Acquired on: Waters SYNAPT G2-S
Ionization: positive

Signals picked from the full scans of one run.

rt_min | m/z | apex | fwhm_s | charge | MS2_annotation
6.76 | 505.204 | 5.1e3 | 12 | - |
6.76 | 481.204 | 2.0e3 | 45 | - |
6.84 | 358.259 | 6.5e5 | 15 | - |
6.84 | 219.175 | 1.2e4 | 29 | - |
6.84 | 321.169 | 7.5e3 | 17 | - |
6.84 | 435.199 | 7.0e3 | 17 | - |
6.84 | 591.316 | 3.8e3 | 25 | - |
6.84 | 357.279 | 3.6e3 | 20 | - |
6.84 | 253.141 | 2.5e3 | 13 | - |
6.84 | 495.222 | 2.4e3 | 29 | - |
6.84 | 147.118 | 2.1e3 | 54 | - |
6.90 | 316.249 | 5.1e4 | 17 | - |
6.90 | 441.210 | 2.0e4 | 17 | 1 |
6.90 | 453.173 | 6.3e3 | 13 | - |
6.90 | 161.133 | 6.2e3 | 17 | - |
6.90 | 137.133 | 4.5e3 | 28 | - |
6.90 | 382.259 | 3.1e3 | 28 | - |
6.90 | 265.179 | 2.8e3 | 24 | - |
6.90 | 457.179 | 2.6e3 | 17 | - |
6.90 | 354.135 | 2.4e3 | 20 | - |
6.90 | 463.193 | 2.1e3 | 37 | - |
6.98 | 328.249 | 2.2e5 | 17 | 1 |
6.98 | 209.118 | 5.6e4 | 13 | - |
6.98 | 369.152 | 1.4e4 | 12 | - |
6.98 | 261.110 | 1.0e4 | 22 | - |
6.98 | 485.236 | 7.0e3 | 12 | 1 |
6.98 | 415.194 | 3.8e3 | 22 | - |
6.98 | 465.246 | 3.2e3 | 29 | - |
6.98 | 651.371 | 2.7e3 | 17 | - |
6.98 | 511.252 | 2.3e3 | 20 | - |
7.04 | 467.153 | 8.3e4 | 13 | - |
7.04 | 414.301 | 5.0e4 | 25 | 1 | C26H40NO3+
7.04 | 489.246 | 4.3e4 | 20 | - |
7.04 | 437.215 | 3.1e4 | 17 | 1 |
7.04 | 255.211 | 2.8e4 | 17 | - |
7.04 | 341.249 | 2.4e4 | 17 | - |
7.04 | 340.249 | 2.4e4 | 13 | - |
7.04 | 251.128 | 1.2e4 | 13 | - |
7.04 | 413.178 | 6.5e3 | 24 | - |
7.04 | 203.180 | 4.1e3 | 17 | - |
7.04 | 393.151 | 3.4e3 | 17 | - |
7.04 | 199.149 | 2.4e3 | 24 | - |
7.04 | 215.181 | 2.3e3 | 25 | - |
7.04 | 459.196 | 2.0e3 | 37 | - |
7.12 | 483.253 | 6.3e3 | 12 | - |
7.12 | 384.275 | 4.7e3 | 15 | - |
7.12 | 163.149 | 2.7e3 | 15 | - |
7.12 | 344.189 | 2.7e3 | 28 | - |
7.12 | 325.162 | 2.3e3 | 20 | - |
7.18 | 555.310 | 7.7e4 | 12 | - |
7.24 | 355.264 | 1.9e4 | 25 | - |
7.24 | 513.267 | 1.5e4 | 12 | 1 |
7.24 | 279.233 | 3.9e3 | 15 | - |
7.32 | 342.264 | 1.2e4 | 15 | - |
7.32 | 443.225 | 3.0e3 | 12 | - |
7.37 | 240.233 | 2.9e4 | 16 | - |
7.37 | 485.268 | 5.9e3 | 21 | - |
7.37 | 271.188 | 2.9e3 | 23 | - |
7.45 | 368.280 | 9.2e3 | 20 | - |
7.45 | 419.205 | 2.7e3 | 16 | - |
7.51 | 288.290 | 6.9e4 | 13 | - |
7.59 | 449.252 | 2.1e3 | 20 | - |
7.59 | 115.965 | 2.0e3 | 258 | - |
7.59 | 493.280 | 1.8e3 | 12 | 1 |
7.71 | 350.255 | 2.2e3 | 28 | 1 |
7.84 | 316.322 | 2.8e4 | 16 | - |
8.06 | 337.236 | 2.0e3 | 20 | 1 |
8.11 | 307.189 | 5.9e3 | 16 | 1 |
8.17 | 359.242 | 4.4e4 | 12 | 1 |
8.17 | 375.215 | 2.6e3 | 15 | - |
8.25 | 241.178 | 3.9e3 | 24 | - |
8.25 | 395.241 | 3.6e3 | 16 | - |
8.31 | 332.332 | 9.5e3 | 16 | 1 |
8.31 | 286.312 | 2.0e3 | 20 | - |
8.31 | 141.984 | 1.9e3 | 136 | - |
8.39 | 768.447 | 3.2e3 | 13 | 2 |
8.39 | 549.312 | 2.0e3 | 16 | - |
8.44 | 724.421 | 5.4e3 | 20 | - |
8.44 | 746.435 | 5.1e3 | 13 | 2 |
8.44 | 702.407 | 4.8e3 | 13 | 2 |
8.44 | 680.394 | 4.2e3 | 13 | 2 |
8.44 | 790.461 | 3.2e3 | 13 | - |
8.44 | 289.154 | 3.0e3 | 12 | - |
8.52 | 263.198 | 2.2e3 | 20 | - |
8.58 | 139.989 | 4.6e3 | 173 | - |
8.58 | 100.958 | 2.6e3 | 181 | - |
8.64 | 365.136 | 3.0e4 | 15 | 1 |
8.64 | 335.219 | 3.5e3 | 20 | - |
8.64 | 381.110 | 3.2e3 | 15 | - |
8.72 | 335.126 | 1.4e5 | 13 | - |
8.72 | 313.235 | 9.1e3 | 20 | - |
8.72 | 269.210 | 4.2e3 | 16 | - |
8.72 | 149.024 | 2.5e3 | 20 | - |
8.78 | 566.331 | 2.5e3 | 25 | - |
8.78 | 535.329 | 2.2e3 | 17 | - |
8.78 | 279.194 | 1.8e3 | 17 | - |
8.85 | 301.142 | 2.5e4 | 13 | - |
8.85 | 595.352 | 3.6e3 | 17 | - |
8.91 | 573.341 | 7.3e3 | 17 | - |
8.91 | 507.303 | 6.8e3 | 20 | - |
8.91 | 537.304 | 3.3e3 | 28 | - |
8.91 | 581.330 | 2.7e3 | 13 | - |
8.91 | 804.479 | 1.8e3 | 17 | - |
8.99 | 771.486 | 1.8e4 | 20 | - |
8.99 | 463.278 | 4.3e3 | 17 | - |
8.99 | 787.459 | 4.2e3 | 32 | - |
8.99 | 760.447 | 2.2e3 | 12 | - |
8.99 | 738.938 | 2.1e3 | 12 | - |
9.05 | 283.225 | 1.3e4 | 17 | - |
9.05 | 327.251 | 6.9e3 | 17 | - |
9.05 | 727.458 | 6.5e3 | 12 | - |
9.05 | 551.356 | 5.2e3 | 12 | - |
9.05 | 228.233 | 4.4e3 | 25 | - |
9.11 | 463.304 | 1.1e4 | 15 | - |
9.11 | 375.251 | 9.8e3 | 15 | - |
9.11 | 507.329 | 9.3e3 | 24 | - |
9.11 | 313.215 | 3.9e3 | 15 | - |
9.11 | 332.228 | 2.4e3 | 12 | - |
9.19 | 350.267 | 9.9e3 | 17 | - |
9.19 | 363.251 | 5.1e3 | 24 | - |
9.19 | 282.280 | 3.1e3 | 20 | - |
9.19 | 311.219 | 2.3e3 | 17 | - |
9.25 | 315.230 | 2.0e3 | 28 | - |
9.33 | 517.371 | 5.9e3 | 25 | - |
9.33 | 577.373 | 3.0e3 | 28 | - |
9.33 | 533.347 | 1.9e3 | 12 | - |
9.39 | 341.267 | 4.5e4 | 17 | 1 |
9.39 | 385.293 | 2.9e4 | 17 | - |
9.39 | 297.240 | 2.8e4 | 20 | 1 |
9.39 | 429.319 | 1.5e4 | 20 | - |
9.39 | 473.345 | 2.5e3 | 17 | - |
9.53 | 170.097 | 7.3e3 | 245 | - |
9.53 | 144.103 | 3.4e3 | 101 | - |
9.58 | 311.256 | 7.2e4 | 15 | 1 |
9.58 | 355.283 | 2.0e4 | 15 | 1 |
9.58 | 327.231 | 4.7e3 | 15 | - |
9.58 | 184.890 | 2.8e3 | 97 | - |
9.58 | 383.278 | 2.7e3 | 12 | - |
9.58 | 427.304 | 2.5e3 | 24 | - |
9.58 | 371.256 | 2.0e3 | 20 | - |
9.66 | 399.308 | 1.6e4 | 17 | 1 |
9.66 | 443.335 | 1.5e4 | 25 | - |
9.66 | 487.360 | 7.2e3 | 17 | - |
9.66 | 270.280 | 3.9e3 | 17 | - |
9.66 | 337.236 | 3.8e3 | 17 | - |
9.66 | 256.264 | 2.3e3 | 33 | - |
9.72 | 369.261 | 3.6e3 | 28 | - |
9.72 | 200.864 | 1.9e3 | 81 | - |
9.80 | 311.127 | 5.8e3 | 20 | 1 |
9.80 | 343.132 | 2.3e3 | 32 | 1 |
9.80 | 327.101 | 2.0e3 | 24 | - |
9.86 | 325.272 | 1.2e4 | 17 | - |
9.94 | 545.402 | 9.0e3 | 15 | - |
9.94 | 501.375 | 3.9e3 | 15 | - |
9.94 | 171.150 | 1.9e3 | 273 | - |
10.00 | 550.628 | 1.3e4 | 12 | 1 |
10.00 | 369.297 | 8.9e3 | 17 | 1 |
10.00 | 413.324 | 4.0e3 | 17 | - |
10.00 | 457.350 | 2.5e3 | 17 | - |
10.19 | 284.295 | 1.9e3 | 23 | - |
10.19 | 363.251 | 1.9e3 | 16 | - |
10.33 | 383.313 | 3.5e3 | 16 | - |
10.33 | 427.339 | 2.4e3 | 33 | - |
10.53 | 524.360 | 2.0e3 | 28 | - |
10.66 | 413.267 | 2.0e4 | 16 | 1 |
10.66 | 429.241 | 1.2e4 | 16 | 1 |
10.74 | 173.079 | 7.5e3 | 245 | - |
10.74 | 393.299 | 5.1e3 | 16 | - |
10.80 | 553.381 | 2.2e3 | 16 | - |
10.99 | 338.342 | 2.1e3 | 15 | - |
11.21 | 441.298 | 4.0e3 | 25 | 1 |
11.21 | 457.272 | 3.3e3 | 28 | 1 |
11.73 | 357.148 | 3.7e3 | 41 | 1 |
11.81 | 125.083 | 3.0e3 | 236 | - |
11.81 | 373.122 | 2.1e3 | 31 | 1 |
11.87 | 215.126 | 3.9e3 | 245 | - |
11.93 | 124.088 | 1.1e4 | 236 | - |
11.93 | 217.105 | 6.6e3 | 245 | - |
12.28 | 317.121 | 2.5e3 | 248 | - |
12.33 | 610.184 | 1.1e4 | 12 | 1 |
12.33 | 229.142 | 4.9e3 | 250 | 1 |
12.33 | 631.114 | 2.6e3 | 15 | - |
12.33 | 632.113 | 2.2e3 | 12 | - |
12.66 | 273.168 | 3.2e3 | 240 | - |
12.66 | 122.097 | 1.8e3 | 225 | - |
12.74 | 685.203 | 3.1e3 | 20 | 1 |
12.80 | 684.203 | 4.3e3 | 20 | - |
12.80 | 705.133 | 2.1e3 | 20 | 1 |
12.94 | 685.435 | 2.8e3 | 13 | - |
12.94 | 701.410 | 2.8e3 | 13 | - |
13.07 | 467.205 | 2.1e3 | 21 | 1 |
13.07 | 273.095 | 1.9e3 | 250 | - |
13.21 | 102.129 | 3.2e3 | 15 | - |
13.21 | 232.897 | 2.5e3 | 20 | - |
13.27 | 158.965 | 7.6e3 | 28 | - |
13.27 | 230.141 | 5.4e3 | 20 | - |
13.27 | 371.163 | 5.4e3 | 20 | - |
13.27 | 103.956 | 4.4e3 | 160 | - |
13.27 | 394.874 | 3.8e3 | 12 | - |
13.27 | 194.119 | 3.6e3 | 17 | - |
13.27 | 122.925 | 3.5e3 | 15 | - |
13.27 | 128.144 | 3.3e3 | 17 | - |
13.27 | 144.983 | 2.7e3 | 24 | - |
13.27 | 105.955 | 2.3e3 | 92 | - |
13.41 | 139.989 | 1.2e5 | 13 | - |
13.47 | 101.951 | 4.8e3 | 12 | - |
13.47 | 184.886 | 3.8e3 | 16 | - |
13.47 | 108.962 | 2.5e3 | 16 | - |
13.47 | 122.965 | 2.1e3 | 16 | - |
13.54 | 156.891 | 2.7e3 | 16 | - |
13.54 | 241.885 | 2.2e3 | 16 | - |
13.54 | 213.889 | 2.2e3 | 13 | - |
13.54 | 197.917 | 2.0e3 | 16 | - |
13.68 | 141.959 | 5.3e3 | 44 | - |
13.74 | 113.964 | 2.5e4 | 41 | 1 |
13.79 | 142.967 | 3.0e3 | 52 | - |
13.79 | 172.978 | 1.9e3 | 47 | - |
13.87 | 137.988 | 2.0e4 | 44 | 1 |
13.87 | 131.951 | 2.0e3 | 52 | - |
13.93 | 262.858 | 2.0e3 | 43 | - |
